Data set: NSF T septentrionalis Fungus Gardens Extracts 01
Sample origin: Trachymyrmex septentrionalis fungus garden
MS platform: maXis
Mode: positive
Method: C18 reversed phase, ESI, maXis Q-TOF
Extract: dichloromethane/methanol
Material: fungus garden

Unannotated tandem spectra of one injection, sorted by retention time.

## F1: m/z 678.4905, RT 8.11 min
678.491:16 676.429:5 620.420:4 619.410:5 593.421:7 592.426:46 591.423:100 590.413:5 589.408:11 576.434:4 575.431:29 476.255:3 335.186:7

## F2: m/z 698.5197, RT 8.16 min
698.523:3 668.499:8 667.495:45 666.494:100 608.263:3 607.263:4 551.189:4 498.378:10 433.122:6 405.263:4 404.266:20 386.251:3

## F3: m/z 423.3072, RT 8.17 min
423.305:100 408.291:14 407.308:16 405.317:23 393.311:21 375.301:44 363.262:13 351.171:13 327.227:11 299.172:13 283.167:12 255.178:21 250.171:21 249.165:31 248.146:12 247.147:12 241.160:12 232.111:12 228.164:11 227.147:13 225.142:40 223.151:11 211.148:16 211.109:13 202.130:12 189.089:11 183.114:12 182.111:20

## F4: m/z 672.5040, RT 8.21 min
672.505:100 670.482:8 655.495:7 654.487:20 638.483:4 637.498:5 626.503:5 589.394:4 584.451:9 576.502:4 575.495:14 542.405:10 529.381:4 528.383:6 527.301:8 503.414:8 502.408:34 484.397:9 474.379:12 471.232:8 416.176:5 415.187:8 406.244:24 388.230:9 323.183:12 268.128:4 267.124:23 236.153:9

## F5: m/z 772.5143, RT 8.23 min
770.573:100 738.554:16 722.555:15 654.414:21 632.569:18 614.487:15 614.379:16 613.487:29 603.548:17 600.440:19 532.408:15 531.401:43 492.272:13 491.372:59 474.326:14 446.350:16 422.298:13 419.228:16 392.181:16 390.271:31 389.263:97 337.274:22 278.118:24 277.217:24 261.224:16 195.137:15 195.001:15 184.073:74

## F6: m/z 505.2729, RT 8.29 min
505.274:100 503.414:2 503.302:2 491.275:1 477.259:5 476.254:14 475.251:1 471.750:2 467.312:1 465.300:2 449.272:2 445.322:2 444.322:2 417.216:1 393.195:2 392.194:1 342.213:2 336.151:2 317.039:1 302.206:1 273.132:1 269.171:2 244.097:1 220.081:1 199.081:1 185.053:2 179.092:1 174.124:2

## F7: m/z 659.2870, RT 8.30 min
659.286:100 657.510:1 656.510:1 655.494:1 639.312:2 630.480:1 629.480:5 628.476:20 626.462:1 583.251:4 582.245:2 581.243:2 526.189:1 525.186:1 476.381:1 475.379:3 474.379:7 457.377:1 456.376:1 420.259:2 391.154:1 390.247:1 236.151:1

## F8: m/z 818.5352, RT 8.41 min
818.529:13 816.583:11 815.560:12 814.607:5 804.587:10 788.554:6 760.463:20 759.453:30 750.577:6 749.594:9 748.567:13 733.520:21 731.511:6 729.508:6 666.500:8 655.420:6 637.477:12 636.468:21 635.464:100 629.492:6 498.369:7 491.376:6 475.384:7 474.381:7 463.221:5 336.258:5 236.145:6 184.071:24

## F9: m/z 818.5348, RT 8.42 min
818.526:23 816.539:9 804.601:7 790.580:9 772.565:15 766.590:9 761.456:13 760.466:25 759.452:50 748.573:24 734.524:7 733.530:20 731.511:10 728.522:11 727.513:10 722.516:8 717.543:6 667.497:7 666.482:9 652.478:8 637.465:9 636.466:53 635.463:100 629.466:7 560.377:14 498.375:8 492.378:6 184.073:57

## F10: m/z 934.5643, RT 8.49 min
816.518:6 759.585:7 758.591:5 632.494:5 631.488:16 615.496:10 614.484:26 613.483:43 599.499:11 598.491:27 597.489:100 527.331:5 523.337:6 521.235:6 520.234:14 503.379:8 491.378:12 467.365:4 462.358:5 412.328:8 411.315:7 337.269:7 290.033:5 277.217:6 275.231:5 220.038:17 188.093:6 184.073:10

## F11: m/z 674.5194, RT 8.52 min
645.504:4 644.502:8 643.495:44 642.493:100 475.385:5 474.377:22 456.368:5 404.263:11 236.148:4

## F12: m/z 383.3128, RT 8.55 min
383.313:100 371.967:4 344.290:3 323.265:3 304.270:5 303.305:3 302.248:3 262.216:8 257.224:3 240.254:3 223.146:3 222.078:2 221.227:4 202.912:2 197.044:2 191.181:1 190.006:3 184.114:3

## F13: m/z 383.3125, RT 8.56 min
383.312:100 381.271:6 342.248:8 338.338:5 323.224:8 321.307:3 285.211:7 284.292:20 283.152:6 266.262:6 264.224:4 236.150:7 226.214:8 226.101:11 218.038:4 196.163:7 186.003:3

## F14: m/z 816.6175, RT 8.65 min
816.617:11 814.607:6 796.634:10 779.621:7 778.617:9 767.590:8 761.469:9 749.585:9 748.566:8 733.524:5 731.502:5 729.518:6 728.515:12 727.504:18 726.472:5 696.542:6 666.493:6 656.511:9 637.479:24 634.460:6 633.455:7 628.479:15 598.483:6 597.491:8 502.411:9 474.380:10 185.078:7 184.073:100

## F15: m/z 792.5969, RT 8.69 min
792.598:77 790.576:9 789.565:7 788.564:8 777.608:6 776.593:15 775.590:54 774.590:100 772.570:5 757.574:16 756.578:31 703.496:6 693.516:16 692.506:23 667.497:5 666.486:5 653.475:10 652.479:32 530.371:11 513.355:5 512.353:23 499.384:4 498.376:23 494.350:8 430.279:5 390.250:8 236.151:11 184.073:46

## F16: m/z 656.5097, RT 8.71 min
656.507:100 654.498:2 639.338:3 638.349:9 637.341:27 582.272:5 581.285:6 526.211:2 525.195:2 504.407:3 503.410:6 502.409:35 495.397:2 484.407:7 416.258:3 393.310:2 393.085:2 392.246:2 391.252:5 390.246:27 388.242:2 372.237:7 354.191:3 353.186:18 297.123:6 290.085:2 251.139:2 236.149:14

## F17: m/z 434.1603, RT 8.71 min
434.159:52 432.431:13 432.298:21 431.318:12 431.245:7 401.237:7 394.198:11 380.098:24 379.103:34 378.097:100 376.097:11 361.122:11 359.265:12 358.011:7 316.082:64 303.213:11 303.168:8 267.174:18 265.191:9 260.017:32 253.152:18 237.128:12 233.186:10 233.083:9 225.124:6 213.008:7 179.101:17 166.978:11

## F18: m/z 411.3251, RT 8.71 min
411.330:100 393.324:17 342.255:24 341.239:26 329.246:24 327.234:27 315.232:42 310.302:16 301.217:23 297.221:23 287.195:37 286.191:35 285.180:19 267.176:46 250.164:19 245.152:26 241.158:23 233.151:35 231.134:47 227.143:18 223.147:46 215.141:44 213.126:32 209.130:18 203.135:17 195.120:20 191.104:23 185.135:17

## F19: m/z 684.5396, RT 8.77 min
684.538:100 682.527:4 668.545:2 667.522:11 666.532:32 655.854:2 637.371:2 607.425:3 505.415:2 503.407:9 502.409:35 484.402:9 458.319:2 456.377:2 439.219:2 419.287:4 418.270:10 407.244:2 400.267:10 399.005:2 389.224:3 379.200:2 361.291:2 333.204:2 269.199:2 236.156:4 217.187:2 184.073:2

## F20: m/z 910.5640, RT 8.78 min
910.572:7 907.758:6 823.534:7 822.542:7 792.508:8 607.494:9 605.540:9 604.532:17 598.492:6 597.487:8 591.499:13 590.488:23 589.482:100 574.485:43 573.488:94 521.414:9 507.410:8 468.377:12 467.371:14 313.271:8 304.078:13 286.070:8 277.222:8 241.244:6 234.053:6 220.035:29 199.160:6 188.092:9

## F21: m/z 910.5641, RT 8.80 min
908.710:11 908.600:7 908.554:7 825.500:8 792.517:17 608.490:9 607.497:12 603.532:13 590.482:21 589.479:78 575.494:15 574.490:35 573.485:100 571.478:17 552.501:8 532.300:12 467.375:22 393.259:9 304.080:8 286.073:9 277.218:10 263.232:7 261.222:10 239.243:9 220.037:17 207.174:8 188.089:20 184.074:8

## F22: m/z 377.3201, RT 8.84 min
377.323:100 375.300:11 311.294:4 296.256:4 278.197:3 265.191:3 261.143:4 257.102:4 253.194:12 252.190:7 251.179:17 238.170:6 237.165:9 229.950:3 226.175:3 225.166:7 224.151:8 213.162:4 211.142:5 210.131:5 209.143:8 209.117:3 197.134:11 197.106:4 195.116:15 185.132:4 183.120:4 171.116:6

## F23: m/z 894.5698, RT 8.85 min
822.522:3 792.518:4 590.484:11 589.482:29 575.493:8 574.490:37 573.487:100 277.218:3 220.037:6 188.092:5

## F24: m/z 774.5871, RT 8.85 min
772.608:3 771.607:6 770.588:3 758.582:15 757.578:40 756.578:100 631.563:5 574.485:4 573.489:13 498.371:4 497.371:6 496.364:33 478.357:4 236.145:7 184.075:14

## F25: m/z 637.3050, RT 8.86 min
637.306:100 635.641:3 634.487:2 582.234:5 581.245:17 577.393:2 525.181:2 479.374:2 470.267:2 465.246:2 451.150:3 450.142:3 449.290:2 449.144:7 443.262:2 395.095:3 393.085:5 369.338:2 353.180:2 337.024:4 313.198:2 290.214:2 272.115:2 263.109:2 261.134:2 249.186:2 204.102:3 182.114:3

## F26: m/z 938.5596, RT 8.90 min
936.743:4 936.535:3 935.617:3 935.542:5 841.568:3 700.429:3 637.475:5 617.507:7 615.500:4 599.508:6 598.483:4 590.482:6 589.484:11 576.514:4 575.504:9 574.494:43 573.487:100 524.479:3 515.257:4 509.275:4 326.088:5 305.246:3 261.219:3 232.082:4 214.072:8 196.060:7

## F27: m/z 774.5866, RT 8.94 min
758.585:15 757.579:52 756.576:100 573.487:10 498.377:7 497.364:3 496.363:15 494.348:9 184.073:4

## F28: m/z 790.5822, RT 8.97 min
790.582:100 775.595:8 774.585:13 773.575:26 772.569:51 758.580:5 757.584:9 756.570:19 755.574:4 754.568:7 744.541:5 704.515:7 703.521:7 685.507:7 662.469:6 652.482:5 573.484:11 528.352:11 511.341:5 510.346:12 499.382:6 498.378:30 496.360:5 492.330:5 480.367:7 290.250:5 236.151:7 184.074:22

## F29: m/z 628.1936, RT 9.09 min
429.088:5 374.079:5 373.080:11 361.032:8 360.030:14 359.029:26 357.070:23 356.071:29 355.070:100 342.013:6 341.019:17 303.018:11 301.059:8 300.061:12 299.061:40 287.005:9 286.010:6 285.010:32 283.027:5 281.053:12 267.000:14 266.138:6 226.042:8 225.042:20 224.065:5 223.063:42 209.012:5 207.030:8

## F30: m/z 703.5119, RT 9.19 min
703.510:100 701.493:5 700.483:3 700.414:2 673.497:1 669.678:1 667.462:1 636.059:1 589.479:2 564.503:2 563.503:3 547.334:1 541.349:1 533.419:1 532.405:2 474.281:1 423.268:5 403.235:2 367.244:6 352.248:1 351.242:2 338.341:1 337.267:2 322.220:1 300.188:1 230.139:1 221.076:1 205.101:1

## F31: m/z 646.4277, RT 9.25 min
646.424:100 644.422:21 643.434:15 639.288:8 587.408:18 586.414:35 584.407:11 549.489:10 536.316:9 535.319:9 534.306:11 475.280:10 474.276:22 473.264:8 414.264:11 385.236:8 312.326:18 307.220:9 307.188:8 305.155:8 297.239:7 281.158:11 280.151:29 262.143:28 251.068:8 221.196:7 217.063:7 199.021:7

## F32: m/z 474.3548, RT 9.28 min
474.354:100 472.751:4 472.484:8 472.448:4 451.081:4 447.302:4 423.272:4 364.371:7 364.340:3 363.232:17 363.163:4 362.233:40 311.260:5 308.291:16 306.276:4 300.204:5 282.282:5 281.157:6 277.187:5 269.147:5 251.099:5 250.101:5 244.931:3 240.235:5 225.182:3 214.176:5 207.099:6 182.153:7

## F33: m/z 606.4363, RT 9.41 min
606.432:33 604.579:11 448.307:19 436.294:9 435.298:22 434.289:68 416.272:8 382.179:8 365.191:8 364.177:22 337.179:11 336.180:39 323.169:8 322.165:48 305.223:9 294.194:9 293.216:8 277.166:31 276.158:100 259.159:16 258.146:53 236.152:10 235.132:25 218.129:10 217.121:42 199.110:9 190.128:19 189.125:12

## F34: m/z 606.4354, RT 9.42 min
606.442:47 524.268:17 496.313:13 494.320:37 434.289:18 389.277:24 364.179:37 362.228:13 339.291:17 338.182:22 337.186:25 336.184:56 326.222:14 323.174:25 322.164:63 304.152:24 295.313:13 286.143:13 276.160:100 259.158:16 258.148:34 249.144:13 235.135:32 216.140:16 206.117:18 201.128:29 200.153:13 177.097:14

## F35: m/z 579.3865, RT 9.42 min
579.387:100 577.508:4 577.374:37 576.560:4 532.533:5 507.396:6 506.373:5 498.355:6 484.386:5 481.227:5 468.274:5 467.267:34 466.249:5 462.090:5 438.126:5 395.241:7 383.231:5 345.276:6 321.204:11 301.144:4 299.219:6 297.166:5 288.258:4 282.171:7 281.173:21 227.079:6 199.146:5 199.119:5

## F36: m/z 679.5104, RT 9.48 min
679.512:100 677.467:17 676.680:4 676.540:3 676.469:5 665.465:2 619.418:2 578.544:2 567.318:3 563.511:5 506.302:3 505.346:3 490.360:3 489.347:3 484.356:2 477.324:4 442.303:2 442.200:2 423.276:7 413.262:2 398.327:2 368.252:2 367.245:7 326.147:3 313.269:2 252.136:3 231.118:2 177.079:3

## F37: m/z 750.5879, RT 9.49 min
748.582:15 747.582:5 734.585:10 733.581:48 732.576:100 495.349:4 494.346:8 475.380:6 474.380:19 456.372:4

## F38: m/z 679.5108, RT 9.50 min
679.513:100 677.455:27 676.471:5 676.427:3 619.438:3 579.419:3 578.511:8 552.333:3 538.494:5 537.499:4 535.473:4 508.409:4 489.352:3 477.319:8 423.270:9 403.317:3 401.199:6 368.247:4 367.239:6 362.341:4 349.835:3 313.270:3 313.174:3 312.162:3 298.151:3 257.102:3 239.091:4 175.148:4

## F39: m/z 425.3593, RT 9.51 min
425.358:100 423.283:2 422.367:2 412.194:2 405.315:2 388.354:2 383.330:2 379.146:3 355.235:5 354.288:2 348.357:2 335.141:2 316.192:1 315.190:9 314.188:21 303.228:2 299.204:3 299.165:8 298.220:2 283.207:3 257.171:2 243.101:2 224.011:2 219.095:2 203.187:2 187.110:2 186.093:2 181.049:1

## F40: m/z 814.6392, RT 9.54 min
814.633:38 812.622:16 811.633:11 811.566:19 810.552:25 784.595:10 783.621:17 782.612:35 765.593:33 764.609:33 758.585:12 751.593:61 750.590:100 748.570:38 733.566:28 732.573:34 683.531:30 682.523:57 661.510:12 629.482:19 628.477:31 576.515:11 530.301:10 474.374:25 313.281:11 239.127:12 227.130:14 184.075:64

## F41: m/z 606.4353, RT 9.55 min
606.444:6 603.408:5 546.413:16 435.289:8 434.283:19 416.278:6 388.283:4 348.149:3 324.169:5 323.170:15 322.165:100 305.158:8 304.153:29 277.161:9 276.159:39 262.147:4 258.153:15 235.134:9 217.121:6 206.079:3

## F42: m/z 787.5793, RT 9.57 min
785.605:5 701.473:4 687.511:5 624.523:8 608.522:13 607.511:48 606.509:100 590.492:5 589.497:16 588.497:36 570.495:6 533.422:4 507.414:4 394.293:4 344.276:15 326.268:7 313.273:6 308.252:8 280.267:6 277.221:4 273.223:5 263.236:11 245.231:4 217.108:5 209.188:4 195.004:7 185.076:16 184.073:70

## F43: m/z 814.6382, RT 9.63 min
812.629:32 811.573:12 782.623:25 765.606:11 764.600:35 758.592:12 752.593:11 751.595:34 750.587:100 748.581:22 733.607:12 733.574:14 732.583:28 712.574:10 683.529:32 682.533:54 677.501:10 667.503:10 628.475:62 607.565:12 605.535:10 598.494:10 558.388:10 512.351:15 474.385:15 397.323:10 227.128:12 184.071:61

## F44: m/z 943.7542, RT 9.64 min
943.756:100 941.806:4 941.739:14 941.597:24 940.726:7 940.594:43 939.589:24 689.529:4 661.493:4 617.520:5 599.495:6 597.481:4 579.527:5 578.519:16 577.504:4 576.502:5 548.431:5 468.367:4 464.218:4 405.214:6 370.046:4 367.246:7 367.103:4 325.017:4 313.273:4 221.144:4 219.166:4 205.100:4

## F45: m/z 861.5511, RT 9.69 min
859.602:10 859.529:11 859.207:7 858.630:9 858.567:11 858.509:8 809.145:7 801.535:11 800.541:13 731.413:19 675.358:18 663.393:7 624.404:6 619.287:19 583.358:6 581.236:23 563.228:21 529.320:10 528.304:28 527.300:80 499.326:8 475.157:6 472.244:18 471.241:69 416.178:19 415.176:100 283.020:16 181.029:6

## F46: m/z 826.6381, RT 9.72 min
826.642:100 824.618:13 824.564:7 823.560:7 808.656:4 798.028:3 792.626:5 792.590:7 779.625:8 778.618:12 776.606:5 775.570:3 764.556:3 761.598:3 748.564:7 736.596:6 735.595:5 734.599:11 656.509:19 628.480:6 560.379:5 551.781:3 503.410:6 502.411:10 484.405:3 236.147:5 184.074:5 167.999:4

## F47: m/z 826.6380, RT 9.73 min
826.641:100 824.628:8 824.568:6 823.566:12 811.642:5 809.625:5 808.593:5 794.615:5 792.597:10 779.624:12 778.631:8 776.594:7 774.563:4 748.567:8 746.558:4 734.585:8 727.556:6 696.503:6 689.538:4 657.502:10 656.513:20 628.474:4 560.373:4 503.412:7 502.405:19 474.380:4 236.148:5 184.076:5

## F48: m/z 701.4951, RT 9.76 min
701.495:100 699.370:7 684.411:4 681.436:4 603.529:3 601.508:3 600.501:3 564.517:6 563.505:26 513.355:5 421.254:8 396.177:3 365.233:10 359.028:6 355.066:8 342.996:3 341.026:7 337.178:4 327.231:3 293.217:5 282.284:4 279.128:3 275.197:5 228.089:3 221.079:3 214.154:3 213.050:3 171.116:4

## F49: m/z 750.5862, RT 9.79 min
748.575:45 748.494:5 747.589:24 747.495:5 746.588:10 735.591:7 734.591:11 733.579:62 732.576:100 711.953:5 705.437:6 606.554:10 605.572:6 603.434:7 602.442:15 578.525:5 563.487:6 494.350:9 485.358:7 484.352:7 475.382:8 474.380:35 467.372:6 456.368:7 263.154:5 236.150:7 231.214:7 184.073:42

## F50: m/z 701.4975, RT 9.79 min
701.494:100 699.784:4 699.362:21 698.965:5 698.806:4 670.517:4 647.447:5 601.517:5 589.531:7 564.512:5 563.501:25 422.255:7 365.226:14 363.251:4 356.080:4 355.070:8 337.290:5 327.287:4 319.272:5 309.312:4 299.059:3 257.187:4 219.117:4 217.196:4 211.139:3 201.131:4 197.110:4 184.070:3

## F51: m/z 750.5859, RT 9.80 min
748.571:74 747.572:16 747.510:11 746.624:6 734.586:26 733.578:47 732.576:100 711.959:7 635.452:5 607.467:7 602.436:8 579.527:7 577.512:9 575.499:7 563.505:6 510.340:7 498.375:5 494.347:12 493.387:5 475.378:7 474.375:21 472.366:6 470.342:6 467.371:11 325.213:6 248.259:5 236.152:7 184.072:50
